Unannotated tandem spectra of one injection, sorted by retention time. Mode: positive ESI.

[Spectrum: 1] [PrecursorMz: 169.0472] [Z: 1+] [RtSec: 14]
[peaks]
[100.0244, 167]
[105.0032, 61]
[110.0086, 89]
[118.0349, 101]
[128.0192, 999]
[129.0203, 148]
[141.0546, 81]
[146.0298, 332]
[147.0153, 46]
[169.0493, 44]

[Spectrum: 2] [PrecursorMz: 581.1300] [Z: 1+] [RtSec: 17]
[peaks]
[143.0189, 172]
[185.0295, 187]
[227.0401, 307]
[239.0170, 142]
[245.0505, 933]
[246.0523, 182]
[305.0711, 999]
[306.0730, 223]
[401.0696, 812]
[402.0718, 222]

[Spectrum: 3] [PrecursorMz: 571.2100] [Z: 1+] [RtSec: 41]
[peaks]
[185.0421, 28]
[206.0792, 119]
[207.0628, 50]
[224.0900, 101]
[225.1113, 34]
[271.1133, 31]
[325.9347, 28]
[369.1153, 999]
[370.1188, 235]
[371.1299, 93]

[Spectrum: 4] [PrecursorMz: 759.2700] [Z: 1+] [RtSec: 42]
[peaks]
[101.0147, 24]
[185.0420, 34]
[226.9395, 28]
[251.0886, 54]
[369.1159, 258]
[370.1142, 31]
[413.1419, 999]
[414.1452, 162]
[688.9543, 36]

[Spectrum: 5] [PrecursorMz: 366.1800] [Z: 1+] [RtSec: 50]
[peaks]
[71.0495, 130]
[83.0492, 58]
[99.0441, 35]
[99.0804, 287]
[127.0387, 55]
[183.0992, 999]
[207.0629, 160]
[234.1346, 487]
[235.1374, 66]
[366.1801, 134]

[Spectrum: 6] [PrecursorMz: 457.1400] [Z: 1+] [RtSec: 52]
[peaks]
[140.0682, 780]
[199.0644, 368]
[217.0749, 660]
[225.1091, 197]
[227.0591, 183]
[245.0694, 999]
[246.0733, 157]
[257.0335, 132]
[363.1115, 167]
[381.1218, 383]

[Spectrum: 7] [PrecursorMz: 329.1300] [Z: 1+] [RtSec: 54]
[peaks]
[107.0856, 115]
[125.0961, 372]
[167.0339, 126]
[187.0279, 999]
[199.0641, 307]
[205.0386, 948]
[205.0810, 227]
[217.0746, 272]
[311.1157, 675]
[329.1261, 557]

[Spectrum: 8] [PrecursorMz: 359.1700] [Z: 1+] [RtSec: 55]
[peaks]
[85.0284, 219]
[105.0337, 99]
[145.0492, 99]
[163.0753, 294]
[199.0642, 770]
[217.0750, 999]
[235.0857, 93]
[323.1522, 195]
[341.1638, 245]
[359.1652, 115]

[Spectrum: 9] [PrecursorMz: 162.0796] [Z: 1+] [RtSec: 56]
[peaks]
[80.9452, 66]
[105.0335, 999]
[107.0854, 53]
[109.0410, 166]
[116.9661, 161]
[117.0546, 49]
[118.0463, 485]
[127.0515, 67]
[135.0803, 48]
[139.9822, 457]

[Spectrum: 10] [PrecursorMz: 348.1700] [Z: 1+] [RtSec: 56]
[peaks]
[85.0285, 137]
[97.0284, 55]
[127.0389, 50]
[145.0495, 43]
[151.0754, 999]
[152.0788, 105]
[169.0858, 65]
[205.0816, 62]
[223.0447, 134]
[303.0858, 109]

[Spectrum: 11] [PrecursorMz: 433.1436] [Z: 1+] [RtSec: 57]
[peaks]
[123.0438, 295]
[140.0682, 999]
[181.0494, 207]
[217.0737, 61]
[227.0592, 64]
[237.1483, 357]
[245.0696, 68]
[273.0655, 152]
[303.0863, 206]
[433.1467, 692]

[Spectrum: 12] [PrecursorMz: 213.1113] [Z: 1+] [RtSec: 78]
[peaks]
[107.0855, 398]
[131.0856, 163]
[135.0804, 243]
[149.0962, 316]
[151.0755, 474]
[153.0911, 381]
[169.0860, 917]
[177.0910, 340]
[195.1016, 795]
[213.1099, 999]

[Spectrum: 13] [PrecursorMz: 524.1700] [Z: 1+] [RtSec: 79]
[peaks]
[123.0439, 66]
[139.0392, 79]
[151.0390, 242]
[165.0550, 39]
[181.0495, 51]
[225.1110, 20]
[253.1052, 35]
[283.1513, 52]
[303.0856, 999]
[304.0893, 162]

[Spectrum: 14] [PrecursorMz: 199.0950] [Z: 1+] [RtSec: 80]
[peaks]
[93.0699, 255]
[95.0491, 207]
[111.0804, 123]
[121.0648, 245]
[135.0803, 133]
[139.0753, 133]
[166.0624, 114]
[181.0859, 999]
[182.0895, 119]
[199.0941, 517]

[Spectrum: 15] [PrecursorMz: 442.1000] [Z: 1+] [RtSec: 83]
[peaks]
[123.0440, 364]
[139.0389, 999]
[165.0546, 150]
[173.0210, 787]
[206.0548, 151]
[223.0942, 250]
[241.1042, 212]
[243.0547, 155]
[291.0858, 268]
[347.0443, 89]

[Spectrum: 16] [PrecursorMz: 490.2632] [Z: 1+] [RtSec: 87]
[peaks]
[123.0441, 501]
[139.0390, 999]
[144.0804, 64]
[147.0446, 142]
[151.0388, 39]
[165.0548, 258]
[181.0495, 108]
[207.0657, 88]
[223.0941, 79]
[291.0859, 372]

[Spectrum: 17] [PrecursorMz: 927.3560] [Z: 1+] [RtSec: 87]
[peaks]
[303.0901, 90]
[321.1005, 769]
[322.1039, 112]
[339.1116, 590]
[340.1160, 67]
[345.1017, 55]
[363.1115, 332]
[467.1878, 26]
[483.1537, 999]
[484.1576, 183]

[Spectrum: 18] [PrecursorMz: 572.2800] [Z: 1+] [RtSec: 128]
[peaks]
[131.0490, 53]
[161.0597, 76]
[163.0753, 201]
[167.0702, 999]
[168.0735, 86]
[181.0494, 345]
[181.0852, 92]
[193.0858, 253]
[355.1540, 59]
[405.1906, 78]

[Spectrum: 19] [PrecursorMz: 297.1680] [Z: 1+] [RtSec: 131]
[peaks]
[71.0494, 534]
[99.0441, 850]
[107.0854, 562]
[109.0648, 565]
[123.0804, 570]
[125.0597, 460]
[153.0910, 876]
[261.1481, 589]
[279.1581, 534]
[297.1666, 999]

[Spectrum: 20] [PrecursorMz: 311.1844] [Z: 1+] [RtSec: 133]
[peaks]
[95.0491, 503]
[99.0440, 746]
[107.0855, 573]
[109.0648, 590]
[123.0804, 543]
[125.0597, 579]
[125.0960, 577]
[153.0910, 507]
[183.0652, 751]
[311.1824, 999]

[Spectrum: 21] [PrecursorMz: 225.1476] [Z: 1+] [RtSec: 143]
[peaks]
[71.0494, 260]
[95.0491, 353]
[99.0440, 458]
[109.0647, 265]
[123.0804, 302]
[137.0961, 272]
[149.0961, 317]
[191.1066, 264]
[207.1380, 999]
[225.1467, 910]

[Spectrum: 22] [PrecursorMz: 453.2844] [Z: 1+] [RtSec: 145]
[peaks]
[81.0699, 33]
[93.0698, 35]
[99.0442, 39]
[107.0859, 35]
[125.0961, 46]
[167.0702, 45]
[184.0733, 37]
[209.0803, 36]
[435.2734, 40]
[453.2823, 999]

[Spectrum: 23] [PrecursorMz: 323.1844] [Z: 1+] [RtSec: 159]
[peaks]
[95.0856, 148]
[99.0441, 231]
[107.0856, 148]
[109.0648, 174]
[123.0805, 156]
[135.0804, 173]
[153.0911, 152]
[196.0966, 164]
[305.1734, 162]
[323.1824, 999]

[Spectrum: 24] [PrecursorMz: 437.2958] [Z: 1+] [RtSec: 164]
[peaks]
[67.0546, 33]
[81.0700, 36]
[95.0855, 54]
[97.1012, 38]
[107.0855, 35]
[123.0805, 39]
[125.0961, 59]
[217.1436, 35]
[419.2823, 55]
[437.2932, 999]

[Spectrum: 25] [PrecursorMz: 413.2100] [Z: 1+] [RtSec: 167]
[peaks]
[95.0855, 214]
[99.0441, 335]
[107.0855, 225]
[109.0648, 199]
[123.0804, 202]
[125.0961, 310]
[143.1067, 199]
[149.0962, 208]
[209.1171, 231]
[413.2143, 999]

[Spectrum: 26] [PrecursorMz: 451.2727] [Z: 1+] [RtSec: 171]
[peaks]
[123.0785, 55]
[125.0941, 64]
[251.1251, 103]
[335.1825, 999]
[336.1859, 186]
[349.1987, 68]
[377.1935, 114]
[393.2249, 253]
[394.2281, 59]
[451.2690, 911]

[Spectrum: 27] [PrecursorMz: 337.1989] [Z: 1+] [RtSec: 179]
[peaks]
[93.0699, 96]
[95.0855, 101]
[99.0440, 133]
[107.0855, 83]
[109.0648, 88]
[119.0854, 73]
[123.0804, 129]
[165.0910, 81]
[183.1017, 83]
[337.1981, 999]

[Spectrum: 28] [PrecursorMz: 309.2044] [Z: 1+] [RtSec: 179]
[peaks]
[71.0494, 200]
[99.0440, 538]
[99.0804, 181]
[109.1012, 275]
[123.0804, 229]
[125.0961, 175]
[127.1117, 269]
[205.1224, 215]
[291.1944, 253]
[309.2026, 999]

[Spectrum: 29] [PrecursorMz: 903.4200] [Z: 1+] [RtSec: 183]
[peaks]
[93.0696, 41]
[227.1288, 62]
[245.0701, 221]
[263.0797, 84]
[301.0960, 241]
[455.2247, 54]
[471.1913, 999]
[472.1951, 187]
[795.0728, 42]
[856.1707, 48]

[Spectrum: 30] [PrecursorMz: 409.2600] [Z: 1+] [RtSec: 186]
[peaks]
[93.0700, 387]
[95.0855, 434]
[99.0441, 623]
[107.0855, 469]
[109.0648, 395]
[123.0804, 396]
[125.0961, 551]
[153.0910, 464]
[335.2189, 600]
[409.2572, 999]

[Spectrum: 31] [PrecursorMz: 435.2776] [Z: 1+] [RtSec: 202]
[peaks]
[81.0700, 103]
[93.0699, 116]
[95.0856, 129]
[99.0441, 129]
[107.0855, 141]
[109.1012, 129]
[125.0960, 215]
[149.0597, 145]
[227.1271, 108]
[435.2786, 999]

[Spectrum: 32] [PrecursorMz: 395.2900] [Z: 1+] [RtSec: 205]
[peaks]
[93.0699, 740]
[95.0855, 715]
[99.0441, 820]
[107.0856, 969]
[109.1012, 691]
[121.1012, 670]
[125.0961, 999]
[127.1117, 771]
[155.1067, 727]
[209.1172, 651]

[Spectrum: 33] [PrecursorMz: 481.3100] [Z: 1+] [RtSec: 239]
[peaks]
[81.0700, 260]
[93.0698, 275]
[95.0856, 355]
[99.0440, 257]
[107.0856, 327]
[109.1013, 251]
[121.1011, 276]
[125.0961, 308]
[133.1010, 256]
[481.3172, 999]

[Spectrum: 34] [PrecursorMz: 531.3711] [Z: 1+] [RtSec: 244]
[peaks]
[81.0700, 229]
[89.0597, 218]
[93.0700, 221]
[95.0855, 283]
[107.0856, 199]
[109.1012, 210]
[123.0805, 192]
[125.0962, 280]
[227.1275, 196]
[531.3682, 999]

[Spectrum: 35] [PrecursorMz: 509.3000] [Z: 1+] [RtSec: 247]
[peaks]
[81.0700, 729]
[93.0699, 712]
[95.0856, 871]
[107.0855, 999]
[109.1012, 939]
[125.0961, 979]
[127.1118, 653]
[133.1011, 631]
[147.1169, 588]
[287.1639, 607]

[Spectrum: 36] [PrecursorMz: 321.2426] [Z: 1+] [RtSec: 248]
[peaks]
[81.0701, 516]
[95.0856, 335]
[107.0855, 400]
[125.0962, 390]
[127.1117, 460]
[133.1012, 535]
[151.1118, 999]
[193.1590, 402]
[221.1540, 450]
[321.2399, 612]

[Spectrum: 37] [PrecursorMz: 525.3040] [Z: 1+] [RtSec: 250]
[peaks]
[81.0700, 197]
[93.0698, 216]
[95.0855, 249]
[107.0855, 296]
[109.1012, 280]
[125.0961, 299]
[127.1117, 225]
[149.0598, 291]
[184.0735, 179]
[525.3011, 999]

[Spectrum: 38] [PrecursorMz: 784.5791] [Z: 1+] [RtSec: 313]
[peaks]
[69.0701, 42]
[81.0700, 42]
[86.0965, 38]
[89.0597, 265]
[95.0857, 38]
[133.0860, 156]
[177.1126, 44]
[184.0733, 332]
[309.2781, 999]
[310.2814, 211]

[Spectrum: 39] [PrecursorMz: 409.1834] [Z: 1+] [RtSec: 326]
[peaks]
[55.0547, 43]
[57.0703, 434]
[59.9907, 191]
[89.0420, 48]
[116.0529, 772]
[117.0565, 42]
[172.1155, 999]
[173.1190, 100]
[204.0875, 195]
[257.0441, 60]

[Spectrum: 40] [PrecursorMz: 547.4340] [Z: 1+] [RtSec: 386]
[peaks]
[89.0594, 16]
[90.9767, 23]
[95.0856, 15]
[107.9669, 25]
[119.0852, 16]
[201.8526, 16]
[235.9426, 15]
[263.1613, 999]
[264.1653, 120]
[547.4351, 214]

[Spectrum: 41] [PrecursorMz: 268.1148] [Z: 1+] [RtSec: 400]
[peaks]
[87.0441, 504]
[90.9767, 507]
[98.9842, 89]
[101.0597, 543]
[132.9873, 66]
[158.9644, 140]
[172.0970, 642]
[186.1125, 999]
[187.1164, 104]
[268.1151, 236]

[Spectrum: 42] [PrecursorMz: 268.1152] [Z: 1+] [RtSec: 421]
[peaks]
[87.0441, 436]
[90.9767, 586]
[98.9844, 63]
[101.0597, 569]
[158.9642, 175]
[172.0968, 641]
[173.1005, 56]
[186.1125, 999]
[187.1164, 90]
[268.1150, 226]

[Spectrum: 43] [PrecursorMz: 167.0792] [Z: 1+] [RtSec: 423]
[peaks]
[87.0442, 401]
[88.0476, 20]
[109.0762, 26]
[124.0870, 999]
[125.0710, 74]
[125.0823, 112]
[125.0905, 76]
[126.0659, 22]
[150.0661, 21]
[167.0795, 252]

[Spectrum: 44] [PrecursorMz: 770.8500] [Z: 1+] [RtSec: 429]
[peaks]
[59.0498, 24]
[81.0640, 26]
[90.9766, 414]
[158.9640, 564]
[226.9517, 999]
[362.9270, 186]
[748.5253, 31]

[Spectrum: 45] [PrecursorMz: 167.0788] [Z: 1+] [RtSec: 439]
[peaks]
[84.0445, 45]
[87.0441, 760]
[88.0475, 38]
[109.0761, 34]
[124.0870, 999]
[125.0711, 83]
[125.0822, 190]
[125.0905, 81]
[150.0664, 44]
[167.0794, 454]

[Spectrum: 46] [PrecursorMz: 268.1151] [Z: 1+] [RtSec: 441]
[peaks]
[87.0441, 511]
[90.9767, 703]
[101.0597, 600]
[132.9872, 56]
[158.9644, 170]
[172.0969, 651]
[173.1007, 52]
[186.1125, 999]
[187.1162, 93]
[268.1152, 240]

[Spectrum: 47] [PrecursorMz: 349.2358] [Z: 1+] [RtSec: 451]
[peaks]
[51.0489, 85]
[57.0703, 148]
[84.8706, 112]
[89.0595, 166]
[124.9297, 120]
[151.0965, 180]
[213.0117, 244]
[314.8811, 120]
[340.6708, 129]
[349.2362, 999]

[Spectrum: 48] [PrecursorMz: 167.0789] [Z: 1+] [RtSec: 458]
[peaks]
[84.0445, 47]
[87.0441, 843]
[88.0472, 63]
[109.0763, 39]
[124.0870, 999]
[125.0710, 102]
[125.0823, 239]
[125.0906, 62]
[148.0870, 42]
[167.0794, 614]

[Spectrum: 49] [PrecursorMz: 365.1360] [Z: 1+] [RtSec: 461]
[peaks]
[90.9767, 449]
[91.9801, 92]
[92.9811, 47]
[158.9643, 156]
[159.9677, 53]
[160.9682, 43]
[226.9518, 34]
[227.9548, 15]
[243.0994, 24]
[365.1362, 999]

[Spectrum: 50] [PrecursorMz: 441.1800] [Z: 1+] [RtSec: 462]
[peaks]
[73.0287, 42]
[87.0442, 517]
[90.9767, 999]
[158.9641, 323]
[202.1075, 269]
[226.9521, 97]
[270.0925, 26]
[359.1815, 134]
[372.1664, 92]
[441.1846, 199]

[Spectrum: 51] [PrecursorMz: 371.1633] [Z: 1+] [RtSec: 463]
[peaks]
[86.0602, 21]
[87.0442, 22]
[90.9767, 999]
[124.0870, 523]
[158.9643, 128]
[184.8880, 21]
[214.0863, 52]
[236.9070, 71]
[283.2628, 103]
[371.1635, 196]

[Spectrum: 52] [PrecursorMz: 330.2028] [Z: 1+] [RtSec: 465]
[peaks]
[124.0870, 182]
[204.8726, 186]
[208.8833, 254]
[226.8780, 373]
[226.8944, 242]
[244.8888, 520]
[264.8726, 627]
[266.8730, 999]
[282.8831, 323]
[284.8834, 640]

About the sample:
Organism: Homo sapiens
Mass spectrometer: Q Exactive
Method: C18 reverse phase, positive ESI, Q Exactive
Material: oral cavity swab
Extract: ethanol-water (9:1)
Time: day 6
Accession: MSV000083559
